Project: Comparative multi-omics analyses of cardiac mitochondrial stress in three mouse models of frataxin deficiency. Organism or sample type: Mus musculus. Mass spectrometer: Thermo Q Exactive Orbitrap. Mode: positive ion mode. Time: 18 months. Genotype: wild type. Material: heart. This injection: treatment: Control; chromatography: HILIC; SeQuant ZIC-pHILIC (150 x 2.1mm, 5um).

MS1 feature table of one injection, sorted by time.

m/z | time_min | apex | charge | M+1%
209.103 | 10.77 | 9.6e4 | - | -
301.187 | 10.77 | 7.8e4 | - | -
136.589 | 10.77 | 5.7e4 | - | -
749.107 | 10.77 | 5.2e4 | - | -
191.110 | 10.77 | 4.8e4 | - | -
74.011 | 10.77 | 4.2e4 | - | -
119.060 | 10.77 | 3.2e4 | - | -
117.066 | 10.79 | 4.5e5 | - | -
239.139 | 10.79 | 4.2e5 | 1 | 16
110.071 | 10.79 | 3.2e5 | - | -
428.037 | 10.79 | 2.8e5 | - | -
272.079 | 10.79 | 2.1e5 | - | -
228.111 | 10.79 | 2.0e5 | - | -
130.046 | 10.79 | 1.7e5 | - | -
164.082 | 10.79 | 1.3e5 | - | -
278.045 | 10.79 | 1.3e5 | - | -
364.117 | 10.79 | 1.2e5 | - | -
262.103 | 10.79 | 1.2e5 | - | -
178.071 | 10.79 | 1.1e5 | - | -
148.060 | 10.79 | 1.1e5 | - | -
146.045 | 10.79 | 1.1e5 | - | -
101.034 | 10.79 | 1.1e5 | - | -
333.085 | 10.79 | 1.0e5 | - | -
228.090 | 10.79 | 1.0e5 | - | -
539.226 | 10.79 | 8.4e4 | - | -
694.126 | 10.79 | 8.2e4 | - | -
260.079 | 10.79 | 7.3e4 | - | -
596.170 | 10.79 | 6.9e4 | - | -
392.287 | 10.79 | 6.9e4 | - | -
80.049 | 10.79 | 6.4e4 | - | -
316.150 | 10.79 | 5.5e4 | - | -
215.102 | 10.79 | 5.4e4 | - | -
84.057 | 10.79 | 5.2e4 | - | -
123.050 | 10.79 | 4.2e4 | - | -
73.901 | 10.81 | 5.2e5 | - | -
298.087 | 10.81 | 4.7e5 | 2 | 30
360.149 | 10.81 | 3.9e5 | - | -
675.105 | 10.81 | 3.6e5 | 2 | 51
323.144 | 10.81 | 3.3e5 | - | -
724.083 | 10.81 | 3.3e5 | - | -
524.057 | 10.81 | 3.2e5 | - | -
713.066 | 10.81 | 3.1e5 | - | -
995.671 | 10.81 | 2.6e5 | 2 | 71
715.063 | 10.81 | 2.3e5 | - | -
668.107 | 10.81 | 2.0e5 | - | -
172.071 | 10.81 | 1.5e5 | - | -
717.060 | 10.81 | 1.4e5 | - | -
166.027 | 10.81 | 1.1e5 | - | -
322.106 | 10.81 | 1.0e5 | - | -
97.028 | 10.81 | 9.3e4 | - | -
875.201 | 10.81 | 8.4e4 | - | -
400.243 | 10.81 | 6.4e4 | - | -
187.107 | 10.81 | 5.9e4 | - | -
435.160 | 10.81 | 3.4e4 | - | -
336.052 | 10.81 | 3.3e4 | - | -
251.036 | 10.83 | 5.2e5 | - | -
138.055 | 10.83 | 2.4e5 | - | -
160.097 | 10.83 | 1.9e5 | - | -
144.102 | 10.83 | 1.8e5 | - | -
76.076 | 10.83 | 1.7e5 | - | -
241.154 | 10.83 | 1.5e5 | - | -
110.027 | 10.83 | 1.4e5 | - | -
709.072 | 10.83 | 1.2e5 | - | -
102.066 | 10.83 | 8.1e4 | - | -
85.048 | 10.83 | 7.6e4 | - | -
524.037 | 10.83 | 6.3e4 | - | -
789.129 | 10.85 | 5.3e5 | 1 | 29
198.052 | 10.85 | 4.1e5 | - | -
269.087 | 10.85 | 3.0e5 | - | -
711.069 | 10.85 | 2.5e5 | - | -
148.003 | 10.85 | 2.2e5 | - | -
737.614 | 10.85 | 2.2e5 | 2 | 61
115.050 | 10.85 | 2.1e5 | - | -
304.096 | 10.85 | 1.8e5 | - | -
268.104 | 10.85 | 1.5e5 | - | -
218.150 | 10.85 | 1.3e5 | - | -
800.122 | 10.85 | 1.3e5 | - | -
166.086 | 10.85 | 1.2e5 | - | -
140.011 | 10.85 | 1.1e5 | - | -
914.144 | 10.85 | 1.0e5 | - | -
102.091 | 10.85 | 1.0e5 | - | -
726.623 | 10.85 | 8.6e4 | - | -
289.049 | 10.85 | 4.5e4 | - | -
173.021 | 10.85 | 4.3e4 | - | -
719.056 | 10.85 | 3.9e4 | - | -
446.053 | 10.85 | 3.4e4 | - | -
198.089 | 10.87 | 4.7e5 | - | -
244.165 | 10.87 | 2.3e5 | - | -
469.070 | 10.87 | 2.0e5 | - | -
595.167 | 10.87 | 1.7e5 | - | -
879.170 | 10.87 | 1.6e5 | - | -
338.050 | 10.87 | 1.1e5 | - | -
186.106 | 10.87 | 9.6e4 | - | -
146.081 | 10.87 | 9.0e4 | - | -
136.112 | 10.87 | 8.6e4 | - | -
126.103 | 10.87 | 7.8e4 | - | -
128.045 | 10.87 | 3.3e4 | - | -
88.039 | 10.89 | 3.6e5 | - | -
214.099 | 10.89 | 3.1e5 | - | -
338.155 | 10.89 | 2.3e5 | - | -
238.045 | 10.89 | 2.0e5 | - | -
320.091 | 10.89 | 1.6e5 | - | -
270.108 | 10.89 | 1.5e5 | - | -
359.192 | 10.89 | 1.3e5 | - | -
996.673 | 10.89 | 1.1e5 | - | -
427.150 | 10.89 | 1.1e5 | - | -
284.080 | 10.89 | 1.0e5 | - | -
238.074 | 10.89 | 1.0e5 | - | -
346.161 | 10.89 | 9.6e4 | - | -
383.217 | 10.89 | 7.6e4 | - | -
340.047 | 10.89 | 6.4e4 | - | -
194.058 | 10.91 | 4.6e5 | - | -
115.086 | 10.91 | 4.1e5 | - | -
298.096 | 10.91 | 3.0e5 | - | -
70.065 | 10.91 | 2.5e5 | - | -
141.066 | 10.91 | 2.1e5 | - | -
160.073 | 10.91 | 2.1e5 | - | -
112.050 | 10.91 | 1.5e5 | - | -
215.094 | 10.91 | 1.4e5 | - | -
302.134 | 10.91 | 1.3e5 | - | -
234.077 | 10.91 | 1.3e5 | - | -
365.105 | 10.91 | 1.1e5 | - | -
252.107 | 10.91 | 1.1e5 | - | -
172.116 | 10.91 | 1.1e5 | - | -
246.079 | 10.91 | 9.2e4 | - | -
127.086 | 10.91 | 8.7e4 | - | -
158.081 | 10.91 | 8.2e4 | - | -
272.034 | 10.91 | 7.9e4 | - | -
216.086 | 10.91 | 6.4e4 | - | -
276.066 | 10.91 | 5.8e4 | - | -
182.033 | 10.91 | 3.5e4 | - | -
250.093 | 10.93 | 4.7e5 | 1 | 10
114.055 | 10.93 | 2.9e5 | - | -
269.114 | 10.93 | 2.7e5 | 2 | 18
133.097 | 10.93 | 2.1e5 | - | -
158.092 | 10.93 | 1.6e5 | - | -
270.148 | 10.93 | 1.2e5 | - | -
164.074 | 10.93 | 1.1e5 | - | -
124.052 | 10.93 | 6.1e4 | - | -
172.169 | 10.93 | 5.2e4 | - | -
257.149 | 10.93 | 4.6e4 | - | -
127.061 | 10.93 | 4.5e4 | - | -
359.156 | 10.93 | 4.4e4 | - | -
94.052 | 10.93 | 3.0e4 | - | -
387.190 | 10.95 | 3.3e5 | - | -
637.134 | 10.95 | 2.9e5 | 1 | 27
537.222 | 10.95 | 2.9e5 | 1 | 31
213.123 | 10.95 | 6.2e4 | - | -
473.119 | 10.95 | 4.9e4 | - | -
151.086 | 10.95 | 3.9e4 | - | -
185.092 | 10.95 | 3.5e4 | - | -
105.042 | 10.97 | 1.4e5 | - | -
214.059 | 10.97 | 1.4e5 | - | -
392.033 | 10.97 | 7.3e4 | - | -
179.063 | 10.97 | 6.6e4 | - | -
362.101 | 10.97 | 6.1e4 | - | -
127.050 | 10.97 | 4.9e4 | - | -
142.086 | 10.97 | 4.9e4 | - | -
245.107 | 10.97 | 4.2e4 | - | -
136.076 | 10.97 | 3.7e4 | - | -
167.081 | 10.97 | 3.6e4 | - | -
153.077 | 10.97 | 3.3e4 | - | -
116.082 | 10.97 | 3.3e4 | - | -
284.123 | 10.97 | 3.3e4 | - | -
137.071 | 10.99 | 3.4e5 | - | -
159.071 | 10.99 | 1.6e5 | - | -
545.148 | 10.99 | 1.2e5 | - | -
262.141 | 10.99 | 1.0e5 | - | -
114.074 | 10.99 | 1.0e5 | - | -
159.067 | 10.99 | 7.2e4 | - | -
144.065 | 10.99 | 6.1e4 | - | -
108.056 | 10.99 | 5.8e4 | - | -
318.177 | 10.99 | 4.7e4 | - | -
227.060 | 10.99 | 4.5e4 | - | -
224.083 | 10.99 | 4.0e4 | - | -
89.071 | 10.99 | 3.8e4 | - | -
152.082 | 10.99 | 3.7e4 | - | -
222.055 | 10.99 | 3.6e4 | - | -
193.133 | 10.99 | 3.3e4 | - | -
523.165 | 11.01 | 2.7e5 | 1 | 22
97.027 | 11.01 | 1.8e5 | - | -
130.097 | 11.01 | 1.7e5 | - | -
870.229 | 11.01 | 6.8e4 | - | -
143.081 | 11.01 | 5.3e4 | - | -
179.110 | 11.01 | 4.6e4 | - | -
189.098 | 11.01 | 3.7e4 | - | -
253.082 | 11.01 | 3.4e4 | - | -
208.075 | 11.01 | 3.3e4 | - | -
225.072 | 11.01 | 3.3e4 | - | -
198.168 | 11.01 | 3.2e4 | - | -
717.114 | 11.03 | 2.8e5 | 1 | 34
70.065 | 11.03 | 2.4e5 | - | -
304.175 | 11.03 | 6.2e4 | - | -
176.111 | 11.05 | 5.1e5 | - | -
159.083 | 11.05 | 1.2e5 | - | -
98.983 | 11.05 | 1.2e5 | - | -
176.119 | 11.05 | 7.0e4 | - | -
386.026 | 11.05 | 6.1e4 | - | -
178.103 | 11.05 | 5.8e4 | - | -
168.077 | 11.05 | 4.0e4 | - | -
166.052 | 11.05 | 3.3e4 | - | -
176.096 | 11.07 | 3.8e5 | - | -
131.081 | 11.07 | 1.1e5 | - | -
160.061 | 11.07 | 6.4e4 | - | -
292.204 | 11.07 | 6.3e4 | - | -
283.041 | 11.07 | 6.2e4 | - | -
97.076 | 11.07 | 5.8e4 | - | -
132.102 | 11.09 | 3.1e5 | - | -
105.042 | 11.09 | 1.3e5 | - | -
214.099 | 11.09 | 7.6e4 | - | -
482.197 | 11.09 | 6.7e4 | - | -
87.267 | 11.09 | 2.9e4 | - | -
97.028 | 11.11 | 4.4e5 | - | -
666.131 | 11.11 | 3.5e5 | 1 | 24
77.235 | 11.11 | 2.8e5 | - | -
77.234 | 11.11 | 9.3e4 | - | -
430.060 | 11.11 | 3.0e4 | - | -
635.137 | 11.13 | 3.3e5 | 1 | 22
98.984 | 11.13 | 2.9e5 | - | -
251.069 | 11.13 | 2.2e5 | - | -
218.113 | 11.13 | 1.7e5 | - | -
136.056 | 11.13 | 1.6e5 | - | -
97.026 | 11.13 | 1.0e5 | - | -
305.101 | 11.13 | 7.3e4 | - | -
87.016 | 11.15 | 3.2e5 | - | -
140.011 | 11.15 | 1.9e5 | - | -
541.147 | 11.15 | 1.6e5 | - | -
561.156 | 11.15 | 1.2e5 | - | -
371.055 | 11.15 | 1.1e5 | - | -
119.035 | 11.15 | 9.4e4 | - | -
125.000 | 11.17 | 5.0e5 | - | -
878.198 | 11.17 | 1.6e5 | - | -
982.199 | 11.17 | 1.1e5 | - | -
148.060 | 11.19 | 5.6e5 | - | -
166.026 | 11.19 | 3.1e5 | - | -
591.102 | 11.19 | 1.4e5 | - | -
86.096 | 11.19 | 8.8e4 | - | -
252.054 | 11.19 | 6.2e4 | - | -
133.074 | 11.21 | 4.3e5 | - | -
163.115 | 11.21 | 1.1e5 | - | -
184.053 | 11.21 | 9.3e4 | - | -
146.117 | 11.21 | 8.5e4 | - | -
184.092 | 11.21 | 7.7e4 | - | -
471.140 | 11.21 | 6.4e4 | - | -
305.170 | 11.21 | 5.6e4 | - | -
206.055 | 11.23 | 3.3e5 | - | -
395.161 | 11.23 | 2.7e5 | - | -
263.049 | 11.23 | 1.2e5 | - | -
420.107 | 11.23 | 1.0e5 | - | -
205.081 | 11.23 | 8.1e4 | - | -
363.080 | 11.23 | 7.8e4 | - | -
184.102 | 11.23 | 6.9e4 | - | -
400.244 | 11.23 | 4.8e4 | - | -
428.179 | 11.25 | 4.3e5 | 1 | 17
199.180 | 11.25 | 9.2e4 | - | -
156.042 | 11.25 | 9.2e4 | - | -
354.284 | 11.25 | 6.1e4 | - | -
553.118 | 11.25 | 5.9e4 | - | -
772.107 | 11.25 | 3.8e4 | - | -
365.105 | 11.25 | 3.7e4 | - | -
491.156 | 11.27 | 5.4e5 | 1 | 17
357.122 | 11.27 | 9.9e4 | - | -
287.036 | 11.27 | 7.3e4 | - | -
336.140 | 11.27 | 6.2e4 | - | -
166.086 | 11.27 | 5.7e4 | - | -
164.143 | 11.27 | 5.4e4 | - | -
340.027 | 11.27 | 5.4e4 | - | -
153.077 | 11.27 | 4.9e4 | - | -
259.092 | 11.27 | 4.4e4 | - | -
456.200 | 11.29 | 1.5e5 | 1 | 24
340.080 | 11.29 | 9.6e4 | - | -
241.227 | 11.29 | 6.1e4 | - | -
458.181 | 11.29 | 6.0e4 | - | -
120.102 | 11.29 | 5.7e4 | - | -
595.158 | 11.29 | 5.3e4 | - | -
142.123 | 11.29 | 5.0e4 | - | -
136.021 | 11.29 | 4.9e4 | - | -
210.112 | 11.29 | 4.4e4 | - | -
155.081 | 11.29 | 4.2e4 | - | -
157.134 | 11.29 | 4.2e4 | - | -
321.111 | 11.29 | 4.1e4 | - | -
183.061 | 11.29 | 3.9e4 | - | -
149.023 | 11.29 | 3.5e4 | - | -
169.097 | 11.29 | 3.3e4 | - | -
732.126 | 11.29 | 3.0e4 | - | -
84.044 | 11.31 | 5.1e5 | - | -
270.100 | 11.31 | 4.6e5 | - | -
76.021 | 11.31 | 1.7e5 | - | -
513.139 | 11.31 | 9.3e4 | - | -
219.109 | 11.31 | 8.2e4 | - | -
962.237 | 11.31 | 8.0e4 | 1 | 68
105.074 | 11.31 | 6.6e4 | - | -
227.102 | 11.31 | 6.3e4 | - | -
76.020 | 11.31 | 6.1e4 | - | -
165.113 | 11.31 | 5.8e4 | - | -
274.212 | 11.31 | 5.6e4 | - | -
177.088 | 11.31 | 5.6e4 | - | -
195.122 | 11.31 | 5.1e4 | - | -
347.157 | 11.31 | 5.0e4 | - | -
199.119 | 11.31 | 4.8e4 | - | -
501.167 | 11.31 | 4.0e4 | - | -
164.136 | 11.31 | 3.9e4 | - | -
178.122 | 11.31 | 3.9e4 | - | -
164.082 | 11.31 | 3.5e4 | - | -
279.093 | 11.31 | 3.3e4 | - | -
425.044 | 11.33 | 4.9e5 | - | -
291.064 | 11.33 | 2.0e5 | - | -
262.151 | 11.33 | 1.4e5 | - | -
113.071 | 11.33 | 1.2e5 | - | -
246.110 | 11.33 | 1.1e5 | - | -
245.059 | 11.33 | 1.1e5 | - | -
366.143 | 11.33 | 6.3e4 | - | -
108.055 | 11.33 | 5.2e4 | - | -
146.081 | 11.33 | 5.1e4 | - | -
225.072 | 11.33 | 4.3e4 | - | -
125.090 | 11.33 | 4.1e4 | - | -
140.082 | 11.33 | 3.9e4 | - | -
198.168 | 11.33 | 3.7e4 | - | -
339.096 | 11.33 | 3.6e4 | - | -
147.055 | 11.33 | 3.6e4 | - | -
100.021 | 11.33 | 3.5e4 | - | -
239.102 | 11.33 | 3.3e4 | - | -
233.059 | 11.35 | 4.6e5 | 1 | 10
290.087 | 11.35 | 2.6e5 | 1 | 13
306.075 | 11.35 | 2.6e5 | - | -
137.059 | 11.35 | 1.7e5 | - | -
77.021 | 11.35 | 1.5e5 | - | -
290.079 | 11.35 | 1.1e5 | - | -
922.257 | 11.35 | 9.6e4 | - | -
633.191 | 11.35 | 9.4e4 | - | -
232.129 | 11.35 | 7.2e4 | - | -
984.217 | 11.35 | 5.2e4 | - | -
128.082 | 11.35 | 5.0e4 | - | -
160.097 | 11.35 | 4.8e4 | - | -
401.151 | 11.35 | 4.7e4 | - | -
116.107 | 11.35 | 3.8e4 | - | -
175.082 | 11.35 | 3.5e4 | - | -
224.083 | 11.35 | 3.5e4 | - | -
257.149 | 11.35 | 3.4e4 | - | -
151.086 | 11.35 | 3.1e4 | - | -
637.157 | 11.37 | 5.6e5 | 1 | 28
162.022 | 11.37 | 1.9e5 | - | -
323.101 | 11.37 | 1.3e5 | - | -
142.032 | 11.37 | 1.0e5 | - | -
284.099 | 11.37 | 6.7e4 | - | -
213.134 | 11.37 | 5.5e4 | - | -
139.086 | 11.37 | 5.0e4 | - | -
613.157 | 11.37 | 4.4e4 | - | -
172.071 | 11.39 | 4.2e5 | - | -
677.135 | 11.39 | 2.1e5 | 1 | 38
308.067 | 11.39 | 2.0e5 | - | -
250.093 | 11.39 | 1.2e5 | - | -
275.171 | 11.39 | 1.1e5 | - | -
110.071 | 11.39 | 1.0e5 | - | -
289.162 | 11.39 | 9.3e4 | - | -
386.068 | 11.39 | 6.6e4 | - | -
283.041 | 11.39 | 6.2e4 | - | -
303.177 | 11.39 | 5.1e4 | - | -
179.064 | 11.39 | 5.0e4 | - | -
95.060 | 11.41 | 4.6e5 | - | -
233.149 | 11.41 | 2.9e5 | - | -
282.118 | 11.41 | 1.3e5 | - | -
401.139 | 11.41 | 1.3e5 | - | -
186.123 | 11.41 | 1.2e5 | - | -
234.144 | 11.41 | 1.1e5 | - | -
175.071 | 11.41 | 9.8e4 | - | -
541.160 | 11.41 | 9.5e4 | - | -
364.064 | 11.41 | 9.3e4 | - | -
358.073 | 11.41 | 7.9e4 | - | -
292.203 | 11.41 | 7.7e4 | - | -
152.070 | 11.41 | 5.9e4 | - | -
166.050 | 11.41 | 5.7e4 | - | -
84.081 | 11.41 | 5.2e4 | - | -
248.097 | 11.43 | 2.5e5 | - | -
473.161 | 11.43 | 1.6e5 | - | -
477.113 | 11.43 | 8.6e4 | - | -
206.113 | 11.43 | 7.3e4 | - | -
248.170 | 11.43 | 7.0e4 | - | -
333.086 | 11.43 | 3.2e4 | - | -
177.033 | 11.45 | 1.2e5 | - | -
659.137 | 11.45 | 8.2e4 | - | -
144.102 | 11.45 | 7.1e4 | - | -
345.140 | 11.45 | 6.5e4 | - | -
542.068 | 11.45 | 3.5e4 | - | -
352.054 | 11.47 | 3.1e5 | 1 | 9
172.060 | 11.47 | 2.9e5 | - | -
335.063 | 11.47 | 2.5e5 | - | -
148.046 | 11.47 | 2.1e5 | - | -
345.070 | 11.47 | 1.5e5 | - | -
471.181 | 11.47 | 1.3e5 | - | -
180.086 | 11.47 | 1.2e5 | - | -
322.070 | 11.47 | 1.2e5 | - | -
148.024 | 11.47 | 1.1e5 | - | -
195.088 | 11.47 | 8.7e4 | - | -
317.095 | 11.47 | 3.9e4 | - | -
356.075 | 11.47 | 3.0e4 | - | -
359.147 | 11.49 | 3.5e5 | - | -
226.037 | 11.49 | 2.2e5 | - | -
466.124 | 11.49 | 1.4e5 | - | -
306.093 | 11.49 | 1.4e5 | - | -
